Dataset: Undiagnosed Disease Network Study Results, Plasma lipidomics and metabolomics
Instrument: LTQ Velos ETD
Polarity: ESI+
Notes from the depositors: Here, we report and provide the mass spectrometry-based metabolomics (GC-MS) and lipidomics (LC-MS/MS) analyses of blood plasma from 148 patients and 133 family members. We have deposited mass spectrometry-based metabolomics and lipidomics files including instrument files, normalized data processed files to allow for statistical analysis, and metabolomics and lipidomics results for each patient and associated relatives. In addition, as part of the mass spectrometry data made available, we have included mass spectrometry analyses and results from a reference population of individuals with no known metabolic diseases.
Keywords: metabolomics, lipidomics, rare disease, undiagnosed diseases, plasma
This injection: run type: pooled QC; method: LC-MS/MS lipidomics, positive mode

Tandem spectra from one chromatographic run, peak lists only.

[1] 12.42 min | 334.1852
peak_mz: [97.131, 109.110, 111.142, 113.104, 115.089, 121.122, 131.167, 139.119, 141.147, 149.061, 155.138, 157.116, 167.178, 169.101, 171.173, 204.176, 215.242, 249.221, 257.155, 271.209, 274.244, 276.301, 288.205, 292.267, 298.305, 299.280, 316.296, 317.198]
ab: [46, 21, 13, 35, 35, 7, 11, 12, 16, 19, 13, 27, 20, 22, 35, 9, 8, 8, 8, 10, 20, 7, 7, 10, 13, 14, 99, 100]

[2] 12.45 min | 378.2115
peak_mz: [95.133, 98.973, 101.038, 109.082, 111.104, 113.040, 115.078, 123.132, 125.103, 142.162, 155.084, 157.053, 195.210, 231.169, 248.229, 278.266, 315.360, 316.358, 318.217, 319.249, 320.260, 322.326, 336.327, 342.080, 343.126, 359.348, 360.257, 361.221]
ab: [18, 69, 36, 16, 18, 44, 41, 23, 12, 15, 16, 50, 15, 15, 35, 10, 11, 10, 30, 12, 12, 17, 17, 13, 14, 22, 100, 89]

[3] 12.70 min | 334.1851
peak_mz: [95.122, 97.015, 99.099, 101.113, 109.118, 113.088, 115.126, 123.121, 125.121, 127.082, 141.073, 143.033, 149.052, 157.160, 164.006, 167.123, 169.154, 171.134, 187.154, 194.207, 204.165, 215.257, 257.139, 271.026, 274.050, 299.113, 316.250, 317.156]
ab: [11, 31, 23, 28, 16, 27, 30, 8, 8, 7, 14, 10, 16, 34, 8, 14, 26, 34, 8, 9, 12, 21, 12, 10, 7, 20, 65, 100]

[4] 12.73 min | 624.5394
peak_mz: [133.006, 141.104, 177.086, 221.089, 229.107, 239.174, 265.169, 273.194, 283.167, 309.212, 327.187, 467.334, 606.549, 607.492]
ab: [6, 2, 6, 6, 2, 2, 2, 9, 3, 2, 54, 100, 4, 24]

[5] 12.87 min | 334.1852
peak_mz: [97.074, 99.127, 101.054, 109.084, 111.073, 113.121, 115.113, 123.112, 139.152, 141.142, 149.175, 157.106, 167.183, 169.142, 171.218, 187.134, 203.133, 204.195, 215.246, 259.090, 260.198, 271.116, 274.282, 289.210, 299.195, 306.306, 316.250, 317.254]
ab: [30, 11, 33, 17, 20, 27, 31, 23, 7, 9, 21, 16, 21, 38, 33, 7, 11, 16, 14, 7, 7, 10, 9, 10, 20, 6, 97, 100]

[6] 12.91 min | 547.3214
peak_mz: [245.152, 253.237, 265.300, 287.203, 295.213, 319.139, 341.345, 359.305, 379.257, 389.420, 403.411, 417.273, 419.430, 459.394, 469.204, 470.690, 473.340, 485.427, 487.385, 489.394, 501.482, 503.538, 511.409, 512.364, 515.554, 528.634, 529.495, 530.402]
ab: [5, 6, 5, 5, 5, 6, 5, 6, 5, 5, 5, 21, 7, 15, 5, 6, 11, 7, 25, 23, 10, 10, 11, 12, 6, 66, 100, 45]

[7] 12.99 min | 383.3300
peak_mz: [95.108, 109.103, 123.102, 137.123, 157.125, 163.138, 165.145, 181.068, 193.156, 195.048, 209.072, 211.141, 223.045, 225.196, 237.173, 239.050, 247.215, 251.178, 253.122, 269.158, 281.290, 295.157, 309.152, 323.160, 325.256, 337.244, 347.295, 365.238]
ab: [4, 4, 12, 10, 4, 6, 4, 6, 5, 5, 5, 7, 6, 5, 7, 7, 6, 8, 21, 7, 4, 16, 9, 19, 7, 13, 8, 100]

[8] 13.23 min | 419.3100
peak_mz: [71.007, 123.102, 127.142, 141.169, 149.021, 166.969, 261.288, 273.283, 275.109, 279.232, 289.271, 291.176, 293.174, 305.288, 307.248, 319.304, 331.259, 345.343, 359.220, 361.250, 363.288, 373.288, 375.342, 383.312, 384.176, 400.447, 401.357, 402.360]
ab: [7, 3, 84, 6, 5, 2, 7, 2, 100, 5, 7, 3, 35, 3, 3, 3, 6, 2, 8, 4, 9, 3, 5, 6, 2, 3, 41, 13]

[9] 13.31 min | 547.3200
peak_mz: [123.116, 269.230, 305.168, 317.277, 357.149, 389.337, 403.250, 415.324, 417.234, 427.309, 433.284, 445.296, 459.353, 470.198, 471.274, 473.144, 485.441, 487.389, 489.295, 502.502, 503.380, 511.426, 512.323, 515.422, 528.423, 529.440, 530.308, 538.394]
ab: [5, 4, 4, 4, 4, 6, 5, 5, 17, 6, 6, 4, 10, 4, 5, 8, 4, 18, 14, 4, 5, 9, 13, 6, 21, 100, 45, 6]

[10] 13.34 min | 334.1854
peak_mz: [97.121, 99.073, 101.136, 109.091, 113.087, 115.109, 123.099, 125.056, 131.101, 138.916, 141.060, 149.119, 155.204, 157.112, 167.081, 169.152, 171.163, 203.261, 204.215, 215.120, 257.215, 274.268, 276.086, 298.322, 299.215, 306.343, 316.247, 317.156]
ab: [34, 23, 20, 16, 25, 18, 7, 10, 15, 9, 10, 25, 12, 19, 13, 31, 26, 9, 14, 13, 9, 12, 10, 8, 22, 8, 74, 100]

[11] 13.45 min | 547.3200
peak_mz: [267.083, 269.202, 295.166, 318.919, 329.335, 333.181, 343.237, 361.221, 371.315, 393.178, 415.392, 417.233, 431.285, 459.380, 470.303, 471.335, 473.344, 487.260, 489.289, 501.410, 503.194, 511.430, 512.303, 515.584, 528.717, 529.503, 530.472, 538.635]
ab: [4, 6, 5, 4, 4, 4, 6, 5, 5, 4, 4, 21, 7, 13, 4, 6, 10, 21, 19, 6, 7, 7, 9, 6, 32, 100, 47, 4]

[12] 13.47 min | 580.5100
peak_mz: [133.141, 177.157, 184.048, 273.129, 283.145, 422.664, 423.336, 520.426, 522.337, 525.188, 535.091, 545.348, 561.482, 562.480, 563.478, 571.091]
ab: [3, 3, 17, 3, 29, 3, 54, 3, 2, 3, 2, 3, 4, 100, 23, 2]

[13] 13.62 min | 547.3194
peak_mz: [123.138, 227.176, 255.066, 271.039, 293.242, 305.241, 313.340, 387.302, 389.209, 415.478, 417.248, 433.082, 443.322, 447.263, 459.309, 471.409, 473.194, 484.424, 487.320, 489.378, 501.361, 503.400, 511.383, 512.309, 528.580, 529.450, 530.397, 538.158]
ab: [4, 5, 5, 4, 5, 4, 5, 5, 5, 4, 27, 8, 5, 6, 13, 6, 7, 5, 22, 15, 8, 10, 14, 11, 32, 100, 55, 9]

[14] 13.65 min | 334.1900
peak_mz: [97.116, 101.037, 111.087, 113.103, 115.117, 123.099, 131.123, 141.099, 149.019, 157.184, 163.157, 167.163, 169.162, 171.172, 182.937, 187.091, 205.252, 223.220, 248.159, 271.259, 273.913, 276.155, 283.331, 288.255, 298.284, 299.181, 316.232, 317.290]
ab: [20, 29, 11, 20, 26, 11, 11, 4, 13, 15, 7, 13, 23, 27, 5, 5, 5, 4, 5, 6, 15, 9, 5, 8, 7, 19, 70, 100]

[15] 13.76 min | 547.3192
peak_mz: [265.167, 289.260, 305.230, 359.230, 361.251, 405.136, 417.258, 419.209, 433.308, 447.150, 459.257, 470.167, 471.234, 473.370, 485.496, 487.236, 488.302, 489.219, 501.502, 503.452, 511.278, 512.349, 515.341, 528.614, 529.451, 530.329, 538.170, 539.100]
ab: [5, 5, 5, 6, 7, 4, 25, 4, 4, 5, 13, 7, 5, 6, 6, 21, 5, 14, 9, 8, 11, 14, 6, 31, 100, 41, 8, 5]

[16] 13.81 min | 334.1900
peak_mz: [99.050, 101.123, 109.069, 111.128, 113.062, 115.132, 123.118, 125.134, 127.094, 141.077, 149.119, 153.146, 155.159, 157.138, 167.152, 169.009, 171.152, 215.204, 256.974, 271.257, 274.137, 276.238, 288.315, 292.011, 298.267, 299.139, 316.264, 317.161]
ab: [24, 49, 14, 12, 31, 23, 16, 10, 13, 10, 20, 11, 25, 22, 24, 25, 28, 19, 11, 11, 17, 12, 16, 15, 15, 23, 100, 90]

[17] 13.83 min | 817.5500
peak_mz: [184.126, 237.215, 283.001, 367.208, 497.329, 501.433, 517.563, 535.528, 547.388, 557.531, 575.559, 645.491, 657.538, 685.360, 687.483, 688.535, 703.540, 713.599, 729.618, 743.550, 757.563, 759.589, 782.656, 785.697, 787.450, 798.987, 799.733, 800.767]
ab: [3, 2, 100, 4, 4, 5, 3, 31, 3, 30, 8, 3, 3, 3, 10, 5, 3, 2, 3, 6, 7, 4, 3, 2, 2, 2, 15, 9]

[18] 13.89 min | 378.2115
peak_mz: [93.104, 97.079, 99.080, 101.134, 111.040, 113.031, 115.014, 123.108, 131.143, 141.074, 142.110, 151.156, 155.110, 157.067, 159.103, 181.142, 215.088, 227.015, 231.099, 248.133, 290.320, 318.269, 319.274, 342.349, 343.238, 359.353, 360.320, 361.280]
ab: [6, 34, 51, 16, 17, 33, 38, 21, 7, 27, 10, 6, 7, 24, 7, 9, 6, 10, 6, 33, 10, 16, 6, 6, 13, 13, 100, 61]

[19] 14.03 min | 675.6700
peak_mz: [184.073, 185.077, 186.077]
ab: [100, 31, 14]

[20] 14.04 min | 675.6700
peak_mz: [184.023, 185.078, 186.028, 321.332, 338.322, 545.398, 657.544, 658.645]
ab: [24, 6, 4, 4, 100, 3, 8, 4]

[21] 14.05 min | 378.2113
peak_mz: [95.131, 97.080, 99.012, 101.094, 109.140, 111.097, 113.120, 115.121, 123.059, 125.112, 131.132, 139.138, 141.111, 142.141, 155.145, 157.139, 191.131, 231.141, 248.187, 315.246, 318.330, 320.200, 332.252, 336.237, 343.228, 359.418, 360.318, 361.218]
ab: [13, 42, 67, 31, 16, 27, 33, 43, 20, 12, 11, 11, 17, 13, 15, 47, 10, 13, 36, 13, 24, 11, 9, 10, 17, 24, 100, 89]

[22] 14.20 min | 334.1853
peak_mz: [97.082, 109.135, 111.135, 113.101, 115.128, 123.082, 131.131, 137.153, 139.164, 141.069, 149.104, 155.150, 157.022, 167.124, 169.119, 171.035, 204.152, 206.172, 215.192, 257.174, 258.959, 274.249, 278.259, 298.156, 299.245, 306.303, 316.282, 317.194]
ab: [22, 10, 9, 21, 23, 14, 6, 14, 8, 16, 15, 10, 12, 24, 21, 24, 9, 8, 16, 9, 7, 23, 7, 11, 22, 6, 79, 100]

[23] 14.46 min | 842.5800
peak_mz: [201.034, 409.325, 425.268, 451.358, 554.534, 578.452, 629.418, 637.290, 658.559, 671.068, 680.338, 702.475, 706.511, 735.753, 744.350, 754.586, 765.228, 768.655, 772.449, 782.455, 784.000, 785.341, 789.451, 798.596, 806.812, 823.899, 824.857, 825.742]
ab: [16, 14, 15, 15, 16, 17, 18, 14, 30, 16, 17, 20, 15, 22, 15, 13, 17, 29, 16, 41, 30, 15, 15, 23, 13, 44, 100, 41]

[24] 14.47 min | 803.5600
peak_mz: [98.081, 125.869, 126.140, 140.046, 143.934, 146.920, 162.891, 184.073, 219.174, 220.178, 221.180, 266.856, 292.701, 321.375, 353.204, 431.145, 521.097, 556.086, 691.968, 768.417, 797.894]
ab: [3, 3, 3, 4, 3, 4, 3, 21, 100, 76, 14, 3, 3, 3, 4, 4, 4, 4, 4, 4, 3]

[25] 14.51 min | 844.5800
peak_mz: [328.156, 384.297, 413.411, 426.344, 460.324, 497.427, 502.892, 520.638, 528.410, 542.444, 547.618, 571.181, 584.390, 653.594, 685.650, 714.524, 724.752, 756.699, 770.618, 784.356, 785.483, 786.700, 800.472, 809.661, 825.862, 826.735, 827.521, 836.112]
ab: [23, 26, 23, 24, 41, 26, 22, 56, 23, 25, 23, 33, 22, 66, 22, 88, 57, 24, 26, 100, 22, 28, 48, 37, 24, 99, 87, 44]

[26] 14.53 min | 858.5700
peak_mz: [421.656, 422.271, 442.193, 495.519, 496.960, 524.911, 556.143, 596.410, 604.373, 611.506, 612.430, 640.340, 668.519, 670.550, 728.648, 737.408, 757.330, 764.722, 784.742, 798.438, 799.716, 800.995, 822.615, 823.714, 839.947, 840.668, 841.618, 849.411]
ab: [12, 13, 8, 8, 12, 8, 9, 11, 9, 10, 8, 100, 12, 8, 22, 10, 11, 10, 11, 34, 12, 15, 37, 13, 23, 52, 23, 19]

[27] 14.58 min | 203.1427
peak_mz: [57.013, 81.095, 95.122, 101.100, 129.171, 131.166, 133.069, 135.109, 143.077, 145.120, 147.184, 159.177, 161.034, 162.022, 169.181, 175.106, 184.190, 185.120]
ab: [3, 4, 5, 5, 4, 2, 4, 4, 100, 16, 13, 12, 52, 10, 4, 28, 9, 65]

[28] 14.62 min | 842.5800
peak_mz: [311.163, 396.210, 423.275, 440.212, 478.702, 501.343, 520.625, 561.641, 581.490, 597.425, 600.405, 623.988, 652.827, 712.616, 748.543, 752.794, 760.836, 766.674, 768.503, 781.656, 782.641, 783.673, 789.392, 796.474, 807.411, 810.241, 824.627, 825.650]
ab: [28, 25, 33, 23, 23, 27, 25, 26, 22, 23, 38, 29, 25, 68, 41, 33, 44, 24, 27, 41, 27, 78, 28, 29, 81, 26, 100, 95]

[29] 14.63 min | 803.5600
peak_mz: [103.031, 142.014, 171.074, 173.011, 184.073, 185.077, 219.174, 220.177, 221.181, 292.352, 317.792, 324.155, 325.088, 326.056, 338.147, 417.154, 418.944, 418.971, 434.785, 503.106, 587.661, 597.675, 768.160]
ab: [3, 3, 3, 3, 100, 6, 66, 55, 11, 3, 3, 3, 3, 3, 3, 3, 2, 2, 3, 3, 3, 3, 3]

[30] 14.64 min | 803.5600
peak_mz: [184.094, 203.107, 204.129, 219.191, 220.154, 221.166, 413.325, 561.324, 562.369, 673.484, 728.651, 729.612, 730.575, 743.668, 784.792, 785.906, 786.648]
ab: [4, 7, 5, 100, 80, 19, 3, 3, 3, 5, 3, 6, 13, 4, 9, 31, 57]
